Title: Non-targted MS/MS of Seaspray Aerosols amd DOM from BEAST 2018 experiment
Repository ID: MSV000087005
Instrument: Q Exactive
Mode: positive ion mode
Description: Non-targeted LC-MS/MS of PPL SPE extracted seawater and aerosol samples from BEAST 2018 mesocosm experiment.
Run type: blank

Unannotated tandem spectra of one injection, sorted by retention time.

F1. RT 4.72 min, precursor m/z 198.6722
91.054 101
97.007 158
106.991 355
116.961 46
125.002 999
126.955 77
134.972 50
144.965 62
148.018 91
158.002 554
176.012 462

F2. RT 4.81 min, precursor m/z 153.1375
79.996 8
88.004 5
88.022 6
89.001 102
98.007 50
100.013 10
101.011 27
110.016 6
111.968 20
112.017 49
117.959 24
129.978 11
135.969 15
140.975 11
153.138 999

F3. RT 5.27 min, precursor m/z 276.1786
96.888 55
99.986 194
117.997 168
180.887 173
188.965 90
204.859 61
206.977 86
208.882 577
211.927 260
211.982 164
226.892 999
229.925 67
229.992 214
233.208 56
241.180 60
252.870 694

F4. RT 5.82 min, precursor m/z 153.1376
79.996 9
88.004 7
88.023 6
89.001 111
97.009 5
98.007 64
100.014 13
101.011 28
110.016 6
111.968 16
112.017 66
117.959 31
129.978 9
135.969 19
140.974 12
153.138 999

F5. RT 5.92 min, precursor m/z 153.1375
79.996 8
88.004 7
89.001 116
98.007 60
100.014 12
101.010 31
110.016 8
111.968 15
112.017 63
117.959 27
118.967 6
129.978 7
135.969 17
140.974 13
153.138 999

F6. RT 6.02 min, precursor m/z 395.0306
349.024 71
367.036 602
370.022 106
385.046 999
390.053 83

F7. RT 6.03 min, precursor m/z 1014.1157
204.075 133
219.099 106
268.092 66
333.060 192
394.982 341
411.985 77
412.992 999
436.009 98
608.062 102
639.077 577
640.085 159
704.046 251

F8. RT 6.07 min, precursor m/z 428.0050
214.084 269
244.093 64
245.102 266
304.996 41
305.031 999
318.038 83
319.011 61
320.055 57
332.019 265
334.034 153
346.031 266
350.030 92
364.047 43

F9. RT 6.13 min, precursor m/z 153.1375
79.996 8
88.004 7
89.001 120
98.007 62
100.013 15
101.010 30
110.015 5
111.967 15
112.017 66
117.959 30
118.967 6
129.978 7
135.969 17
140.975 12
153.138 999

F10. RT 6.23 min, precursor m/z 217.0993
125.953 22
126.842 15
134.953 36
143.964 18
152.963 106
155.069 16
202.077 134
215.085 22
217.100 999

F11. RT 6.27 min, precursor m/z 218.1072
88.968 34
128.950 173
135.944 26
146.960 136
153.936 23
176.971 480
194.981 233
203.084 250
218.108 999

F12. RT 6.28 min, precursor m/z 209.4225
84.959 999
85.962 149
102.969 236
103.973 41
105.962 60
117.958 71
120.980 103
123.973 281
125.985 97
126.989 72
131.048 85
143.996 277
145.000 176
162.006 41
167.962 87
185.972 117

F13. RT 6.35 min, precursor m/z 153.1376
79.996 8
88.004 6
89.001 104
98.007 59
100.013 13
101.011 35
111.968 13
112.017 59
117.959 28
118.967 7
129.978 7
135.969 17
140.975 11
153.138 999

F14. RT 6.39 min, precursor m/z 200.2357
88.968 215
90.947 74
106.978 48
107.950 97
114.971 50
125.960 155
128.950 999
135.944 363
146.960 889
153.955 293
158.960 470
169.976 134
176.970 224
200.236 142

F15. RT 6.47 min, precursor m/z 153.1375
79.996 7
88.004 7
89.001 116
98.007 68
100.014 14
101.010 29
110.016 7
111.967 16
112.017 67
117.959 32
118.966 6
129.978 7
135.969 20
140.975 12
153.138 999

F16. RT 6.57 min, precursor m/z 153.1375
79.996 9
88.004 7
89.001 124
98.007 63
100.014 16
101.011 33
110.016 6
111.968 13
112.017 66
117.959 32
118.966 6
129.978 8
135.969 18
140.974 12
153.138 999

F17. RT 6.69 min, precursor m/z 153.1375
79.996 9
88.004 8
89.001 120
98.007 63
100.013 13
101.010 34
111.968 13
112.017 73
117.959 30
118.967 6
129.978 7
135.969 17
140.975 12
153.137 999

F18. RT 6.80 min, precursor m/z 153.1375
79.996 11
88.004 8
89.001 123
98.007 61
100.014 15
101.011 37
111.968 14
112.017 72
117.959 29
118.966 7
129.978 8
135.969 20
140.974 13
153.138 999

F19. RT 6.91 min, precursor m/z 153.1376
79.996 9
88.004 7
89.001 118
98.007 66
100.014 14
101.010 37
110.016 6
111.968 12
112.017 75
117.959 31
118.967 8
129.978 7
135.969 21
140.975 13
153.138 999

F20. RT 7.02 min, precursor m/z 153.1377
79.996 8
88.004 7
89.001 114
98.007 63
100.013 11
101.011 34
110.015 6
111.968 12
112.017 72
117.959 32
118.967 6
129.978 6
135.969 19
140.975 13
153.138 999

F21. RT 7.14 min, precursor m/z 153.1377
79.996 8
88.004 11
89.001 131
98.007 61
100.013 17
101.011 35
110.015 7
111.968 11
112.017 83
117.959 35
118.967 7
129.978 7
135.969 22
140.975 14
153.138 999

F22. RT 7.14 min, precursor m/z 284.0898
84.959 62
85.109 33
115.977 37
121.965 73
150.133 37
183.085 37
193.897 36
219.241 37
228.101 85
232.898 65
237.907 116
255.919 39
284.090 999

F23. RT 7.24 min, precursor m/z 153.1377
79.996 11
88.004 10
89.001 133
98.007 64
100.014 17
101.010 34
110.016 8
111.968 10
112.017 75
117.959 35
118.967 7
129.978 5
135.969 21
140.975 14
153.138 999

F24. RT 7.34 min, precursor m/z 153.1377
79.996 10
88.004 6
89.001 126
98.007 65
100.014 15
101.011 38
110.016 6
111.968 12
112.017 81
117.959 35
118.967 8
129.978 7
135.969 22
140.975 13
153.138 999

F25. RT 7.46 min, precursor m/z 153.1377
79.996 11
88.004 9
89.001 128
98.007 71
100.014 15
101.011 34
110.015 8
111.968 12
112.017 78
117.959 36
118.967 5
129.978 6
135.969 23
140.975 15
153.138 999

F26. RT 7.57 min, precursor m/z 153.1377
79.996 9
88.004 8
89.001 131
98.007 67
100.014 16
101.011 32
110.016 7
111.968 13
112.017 74
117.959 36
118.967 7
135.969 21
140.975 16
153.138 999

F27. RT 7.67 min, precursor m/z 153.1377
79.996 8
88.004 9
89.001 133
98.007 72
100.014 15
101.011 41
110.016 7
111.968 11
112.017 85
117.959 36
118.967 6
129.978 6
135.969 20
140.975 15
153.138 999

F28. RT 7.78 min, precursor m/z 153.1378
79.996 10
88.004 10
89.001 132
97.009 6
98.007 74
100.014 18
101.011 36
110.016 6
111.968 12
112.017 89
117.959 35
118.967 8
135.969 23
140.975 14
153.138 999

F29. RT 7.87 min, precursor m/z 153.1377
79.996 13
88.004 6
89.001 124
97.009 7
98.007 85
100.013 16
101.011 38
110.016 9
111.968 10
112.017 85
117.959 39
118.967 7
121.023 5
135.969 23
140.974 16
153.138 999

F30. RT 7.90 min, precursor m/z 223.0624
90.941 65
96.971 133
97.936 56
112.966 666
130.977 242
135.955 82
140.961 506
148.946 66
149.023 478
158.971 999
171.013 290
176.981 340
181.987 118
194.990 79
197.065 237
199.996 567
223.060 350

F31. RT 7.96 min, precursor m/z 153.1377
79.996 9
88.004 10
89.001 124
97.009 6
98.007 76
100.014 15
101.010 37
110.016 7
111.968 10
112.017 89
117.959 38
118.967 6
121.023 6
129.978 5
135.969 22
140.975 14
153.138 999

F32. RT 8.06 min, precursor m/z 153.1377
79.996 9
88.004 8
89.001 126
97.009 7
98.007 79
100.014 17
101.011 32
110.016 9
111.968 11
112.017 91
117.959 33
118.967 8
129.978 6
135.969 21
140.975 16
153.138 999

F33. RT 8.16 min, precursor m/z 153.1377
79.996 12
88.004 10
89.001 152
98.007 71
100.014 16
101.011 43
111.968 10
112.017 87
117.959 38
135.969 22
140.975 16
153.138 999

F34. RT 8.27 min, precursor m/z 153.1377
79.996 12
88.004 9
89.001 148
98.007 81
100.014 13
101.010 43
111.968 9
112.017 97
117.959 38
118.967 6
135.969 26
140.974 18
153.138 999

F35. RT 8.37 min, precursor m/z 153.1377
79.996 9
88.004 9
89.001 151
98.007 77
100.014 16
101.010 38
110.016 6
111.968 9
112.017 105
117.959 41
135.969 24
140.975 16
153.138 999

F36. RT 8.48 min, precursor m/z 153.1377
79.996 9
88.004 6
89.001 129
98.007 81
100.013 18
101.010 35
110.016 6
111.968 9
112.017 96
117.959 38
118.967 7
121.023 5
135.969 19
140.975 15
153.138 999

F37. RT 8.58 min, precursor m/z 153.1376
79.996 10
88.004 6
89.001 123
97.009 6
98.007 78
100.014 18
101.010 36
110.016 8
111.967 10
112.017 93
117.959 38
118.967 6
121.023 5
135.969 23
140.975 17
153.138 999

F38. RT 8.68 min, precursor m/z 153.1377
79.996 9
88.004 8
89.001 138
98.007 74
100.014 16
101.010 44
110.016 8
111.967 11
112.017 91
117.959 40
118.967 8
135.969 23
140.975 15
153.138 999

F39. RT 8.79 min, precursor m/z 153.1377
79.996 12
88.004 8
89.001 127
97.009 6
98.007 89
100.014 16
101.010 40
110.016 9
111.968 8
112.017 95
117.959 36
118.967 8
135.969 24
140.975 16
153.138 999

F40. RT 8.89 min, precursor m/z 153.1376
79.996 11
88.004 7
89.001 137
98.007 82
100.014 14
101.010 39
110.016 7
111.968 9
112.017 97
117.959 34
118.967 7
135.969 26
140.975 15
153.138 999

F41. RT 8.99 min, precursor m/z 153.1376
79.996 11
88.004 7
89.001 151
98.007 71
100.013 17
101.011 37
111.968 7
112.017 102
117.959 41
118.967 8
135.969 23
140.975 17
153.138 999

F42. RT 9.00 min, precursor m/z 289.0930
84.959 126
90.976 133
102.970 30
181.918 51
197.912 42
199.928 37
219.897 54
220.903 27
220.934 59
237.907 612
238.914 29
255.917 183
260.923 47
265.870 53
265.902 162
283.914 31
289.093 999

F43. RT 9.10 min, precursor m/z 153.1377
79.996 10
88.004 11
89.001 141
97.009 6
98.007 69
100.014 16
101.010 39
110.015 7
111.967 6
112.017 98
117.959 36
118.967 9
135.969 23
140.975 14
153.138 999

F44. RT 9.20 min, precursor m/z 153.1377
79.996 11
88.004 11
89.001 151
98.007 78
100.014 17
101.011 43
110.016 8
112.017 112
117.959 42
118.967 6
135.969 25
140.975 16
153.138 999

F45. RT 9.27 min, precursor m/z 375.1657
284.090 268
302.100 331
330.132 97
334.103 999
375.166 401

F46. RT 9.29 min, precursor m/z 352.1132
123.104 30
151.098 76
189.114 12
192.101 16
218.116 214
220.095 19
232.096 18
233.103 13
255.086 13
274.107 33
302.102 13
306.072 14
306.133 19
312.122 13
313.130 20
319.140 129
324.080 16
324.142 17
334.062 13
334.103 285
352.113 999

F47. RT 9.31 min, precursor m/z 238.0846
103.006 104
121.016 103
190.047 87
192.048 105
195.057 66
197.058 55
201.053 190
204.063 210
206.064 542
215.069 999

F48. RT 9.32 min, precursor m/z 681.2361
323.111 138
336.119 999
368.109 121

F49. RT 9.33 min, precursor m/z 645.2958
268.095 999
269.098 777
286.105 560
287.109 444
314.136 300
315.140 285

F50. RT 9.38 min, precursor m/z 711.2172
316.084 166
334.094 62
370.058 70
398.089 999
416.099 348
439.115 55

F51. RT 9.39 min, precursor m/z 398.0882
276.089 36
292.083 30
298.073 71
316.084 592
328.084 56
334.094 259
339.100 37
346.095 68
360.073 53
370.058 126
388.067 47
398.089 999
